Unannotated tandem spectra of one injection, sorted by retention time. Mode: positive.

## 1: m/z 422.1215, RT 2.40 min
{275.0657;1000  162.0207;934  114.0538;919  347.0840;809  293.0785;608  352.0305;420  136.0602;396  231.0775;375  279.1028;330  257.0560;300  200.0347;195  317.0698;79  133.9554;69  114.0985;66  104.9918;57  215.0300;57  344.8109;54  275.1654;54  347.1575;42  231.1236;42  258.3146;38}

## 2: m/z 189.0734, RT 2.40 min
{130.0846;1000  120.9527;956  69.0684;833  84.9608;553  128.0950;154  120.0922;143  125.1006;139  153.0957;136  131.0131;93  170.9281;90  120.9985;52  85.0019;43  130.1479;36  145.1908;32}

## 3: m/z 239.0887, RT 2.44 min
{196.0955;1000  79.0558;608  84.0803;572  179.0658;402  143.0274;203  84.0967;148  146.1048;102  200.8475;60  142.9906;56  79.0828;34  84.1121;27}

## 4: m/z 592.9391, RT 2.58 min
{136.0608;1000  560.9135;787  164.0538;412  382.9079;406  152.0572;325  574.6571;303  447.8885;261  556.9391;255  296.9113;246  342.8445;206  463.8853;180  392.0391;179  408.9230;178  446.8755;170  562.2168;168  575.9177;166  394.0291;165  397.7047;163  561.9132;160  561.3500;157  584.3334;146  367.8463;139}

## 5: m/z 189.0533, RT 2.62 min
{105.9596;1000  149.9062;821  84.0427;782  84.9600;773  122.9162;726  111.1177;638  150.9146;621  172.0349;482  152.8995;355  88.9384;324  102.9519;281  70.9428;263  143.1201;254  146.1860;135  84.9860;100  134.0017;100  85.0022;39  150.9502;35  106.0119;34}

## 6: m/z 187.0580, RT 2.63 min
{101.9643;1000  100.9891;875  82.9794;681  100.9575;546  60.9383;452  97.9620;375  138.8314;271  76.9451;151  102.9297;75  173.0856;75  83.0186;53  102.0176;41  101.0356;35}

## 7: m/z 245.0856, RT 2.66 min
{62.0583;1000  211.0224;769  186.9094;637  189.0414;200  206.0832;183  170.1646;150  156.9887;66  62.0942;51  189.0663;24}

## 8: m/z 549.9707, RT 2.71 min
{136.0611;1000  531.9586;271  98.0312;269  436.7606;191  97.0270;147  451.9936;112  459.7184;109  514.9450;97  532.9568;87  478.7280;86  349.2220;78  302.8738;75  96.9208;47  482.0940;47  389.8856;34  313.7588;26  513.9612;26  263.0445;26  400.1136;20  436.8199;19  185.9489;15  349.2894;15}

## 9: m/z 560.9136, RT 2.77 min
{524.8818;1000  136.0607;896  409.8562;784  177.0595;727  560.9179;553  557.8419;514  446.8688;370  407.8452;337  463.9976;330  474.8751;197  184.7770;182  136.1755;160  143.8400;151  480.9497;150  410.0419;126  525.2222;110  422.6762;105  464.4748;94  438.1922;85  278.3197;81  486.6597;77  399.0551;72}

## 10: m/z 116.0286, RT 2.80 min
{70.0643;1000  74.9303;262  68.9818;144  70.1011;60}

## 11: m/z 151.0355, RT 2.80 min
{110.0092;1000  66.0195;931  68.9820;557  68.0173;345  111.0096;328  125.9624;257  116.9964;234  104.9576;209  110.0809;71  90.9680;69  110.0479;62  82.0389;44  68.0377;42  104.9764;39  69.0105;32  132.1614;26  111.0393;22  111.0652;20  68.0546;20  117.0276;17}

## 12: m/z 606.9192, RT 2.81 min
{136.0621;1000  164.0586;422  312.8311;364  327.2233;364  561.6335;231  447.8901;224  462.8721;213  407.1169;203  152.0559;201  65.0173;182  536.1210;169  563.9753;156  574.6543;152  410.8447;141  407.8499;124  560.9069;117  534.1186;115  440.6598;108  534.7299;107  564.0005;95  250.7952;91  446.8821;87}

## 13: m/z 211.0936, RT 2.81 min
{192.9713;1000  72.9368;883  106.9544;692  154.9414;587  136.0631;508  194.2323;96  154.9753;95  193.0413;77  155.1903;55  126.1212;47  72.9795;42  155.0143;30}

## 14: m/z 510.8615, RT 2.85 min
{510.8599;1000  214.8261;210  503.8060;134  315.3384;80  416.2887;78  271.2150;70  346.2077;67  363.1635;62  281.8502;48  211.8275;38  336.8991;26  247.8929;25  253.0409;25  419.7134;19  417.8767;18  101.0961;10}

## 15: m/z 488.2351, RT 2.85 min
{226.1182;1000  129.1016;840  244.1283;783  488.2281;593  235.0714;548  373.1662;471  130.1038;458  452.8095;355  80.9469;338  469.6678;336  325.1489;333  337.1518;312  370.1195;260  249.8679;255  245.1324;231  204.2004;191  470.2212;150  355.1593;141  346.6636;130  140.0185;92  470.7260;78  429.6721;68}

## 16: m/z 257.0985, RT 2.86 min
{130.8799;1000  190.8496;786  129.1029;496  198.9278;345  126.9457;324  135.0518;306  65.0368;278  178.8894;278  80.9464;259  155.0284;222  218.8619;190  195.9214;122  203.2612;84  173.8122;81  130.9264;77  178.9147;64  80.9647;64  146.1904;55  198.9590;43  126.9705;42  129.1476;19}

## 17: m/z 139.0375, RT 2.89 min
{97.9683;1000  72.9374;694  100.9324;599  121.0382;388  75.9442;208  95.9725;192  96.9388;164  121.1201;66  109.1300;39  98.0097;32  72.9706;28  98.0613;26  98.0247;21  100.9906;20  93.8629;17  121.0128;17  121.0844;15  98.1130;13}

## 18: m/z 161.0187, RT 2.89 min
{60.9869;1000  102.0126;974  99.0663;534  74.0955;106  61.0227;101  158.0701;93  102.0501;40}

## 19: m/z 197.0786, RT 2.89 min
{96.9621;1000  138.0646;606  132.9535;389  92.9678;177  97.0065;61  139.0158;50  138.1109;36  92.9883;26  132.9991;23  133.0113;18  115.0526;18}

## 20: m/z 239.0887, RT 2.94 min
{71.0844;1000  106.9556;753  138.0230;690  136.9007;670  148.0586;611  136.0587;499  96.9587;478  152.0275;287  151.9197;260  140.9225;210  154.9015;209  222.0744;177  136.9280;120  136.0865;57  138.0615;54  151.9927;47  106.9967;47  140.9426;42  154.9317;38  95.0915;26}

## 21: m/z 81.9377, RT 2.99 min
{81.9380;1000  62.5679;80}

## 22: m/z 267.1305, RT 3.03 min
{139.1083;1000  139.8849;739  152.0882;728  127.0873;704  224.1235;627  267.1296;596  212.9500;415  223.8718;327  97.9673;232  198.9340;203  136.0603;203  152.1090;124  136.1512;120  183.2357;115  139.1432;67  152.1472;66  85.1160;55  69.0599;46  224.1921;44  139.1718;33}

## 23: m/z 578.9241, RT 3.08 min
{136.0616;1000  560.9083;289  313.0474;143  313.8367;139  425.8588;133  361.8916;101  461.1814;91  543.6401;87  446.8800;74  487.3041;68  382.0122;66  469.1252;65  504.8049;53  113.0251;47  426.7937;46  438.0710;38  528.9642;33  561.5132;29  465.9032;28  362.0377;23  136.1092;23  560.9807;20}

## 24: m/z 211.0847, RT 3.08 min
{84.9592;1000  122.9687;484  164.9229;433  181.0646;353  140.9596;303  128.9868;293  131.9301;291  72.9358;286  136.0872;196  140.8941;109  84.9988;73  75.9294;56  181.0974;44  153.1702;31  164.9594;23  129.0291;20  141.0001;14}

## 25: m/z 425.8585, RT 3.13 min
{136.0615;1000  107.0493;246  344.7994;165  408.1363;129  312.8296;105  288.8836;93  365.8403;55  214.1107;45  317.2127;43  284.0019;31  310.7771;29  318.0897;27  409.0526;23  288.9183;20  420.2534;16  344.8432;16  374.7845;14}

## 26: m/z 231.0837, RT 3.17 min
{186.1098;1000  215.0864;810  150.9103;631  203.0466;521  172.9327;471  131.0014;424  113.9059;420  112.9007;395  192.9307;393  194.9738;388  216.8946;275  157.0441;243  117.9123;213  194.9978;122  150.9437;91  131.0220;75  195.0331;32  203.0976;27}

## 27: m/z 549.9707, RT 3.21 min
{136.0615;1000  484.2321;469  495.8132;455  137.0670;325  97.0266;317  531.9564;316  514.7663;98  340.3677;86  442.7722;85  136.1071;62  425.0834;51  488.7813;49  532.9527;48  97.0501;46  308.0574;42  314.8341;31  484.3251;31  193.7882;27  513.9451;26  495.9236;20  137.1203;20  476.1693;18}

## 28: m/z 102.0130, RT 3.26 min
{62.9822;1000  60.9863;922  74.9310;123  88.9911;120  63.0938;34  61.0305;18  63.0363;12}

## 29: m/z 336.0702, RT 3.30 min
{205.8671;1000  104.1055;825  176.9593;821  166.8833;716  218.9290;692  97.0275;643  278.8917;412  165.1033;267  289.2969;233  109.8729;217  177.0607;177  278.1913;141  153.1444;114  97.0510;91  205.9108;74  218.9694;69  136.1573;55  205.9485;32  177.0166;27}

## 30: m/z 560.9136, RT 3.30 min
{419.7572;1000  238.0135;745  220.0273;655  203.0784;652  137.0649;502  399.1114;424  261.8048;418  280.0150;312  231.0716;229  560.9095;194  524.6803;186  450.3976;164  163.9891;133  390.9923;83  499.1362;73  511.7028;59  419.8602;51  203.1425;50  399.1593;49  167.1248;48  220.0906;38  238.0788;36}

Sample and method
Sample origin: Homo sapiens
Acquired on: 6540 Q-TOF LC/MS
Material: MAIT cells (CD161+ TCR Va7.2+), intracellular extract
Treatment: anti-CD3/CD28 antibodies
Time: 16 h
Data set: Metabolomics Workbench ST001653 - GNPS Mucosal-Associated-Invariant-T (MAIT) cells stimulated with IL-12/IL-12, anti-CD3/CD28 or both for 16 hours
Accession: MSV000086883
